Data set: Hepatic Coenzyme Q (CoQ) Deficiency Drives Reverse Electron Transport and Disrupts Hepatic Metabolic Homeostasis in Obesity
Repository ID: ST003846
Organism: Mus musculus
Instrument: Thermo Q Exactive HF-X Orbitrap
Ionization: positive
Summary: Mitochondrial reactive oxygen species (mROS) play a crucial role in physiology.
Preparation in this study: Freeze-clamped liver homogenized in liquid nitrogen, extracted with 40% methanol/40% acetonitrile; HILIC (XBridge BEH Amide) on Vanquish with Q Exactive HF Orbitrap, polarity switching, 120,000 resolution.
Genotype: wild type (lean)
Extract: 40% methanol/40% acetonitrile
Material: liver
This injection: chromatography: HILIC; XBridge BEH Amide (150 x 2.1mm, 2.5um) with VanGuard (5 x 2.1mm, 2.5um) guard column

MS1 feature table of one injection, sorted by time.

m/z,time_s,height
116.107,1255,3.0e4
158.154,1258,6.2e4
143.118,1264,2.1e4
139.963,1268,1.8e4
326.844,1285,2.6e4
102.128,1286,2.2e5
170.129,1292,5.9e4
139.973,1293,1.8e4
140.032,1296,3.1e4
122.980,1302,2.7e4
198.055,1303,4.6e4
394.875,1303,2.6e4
307.940,1303,2.5e4
356.901,1303,2.4e4
239.032,1303,2.0e4
341.228,1305,1.5e5
271.964,1305,8.2e4
305.943,1305,6.6e4
120.982,1305,6.4e4
157.029,1305,4.9e4
180.033,1305,4.3e4
358.899,1305,2.9e4
341.872,1305,2.8e4
303.945,1306,5.6e4
385.254,1306,4.9e4
175.039,1306,2.5e4
339.874,1306,2.4e4
117.114,1306,2.3e4
205.034,1308,3.4e4
276.934,1308,2.5e4
278.932,1309,2.3e4
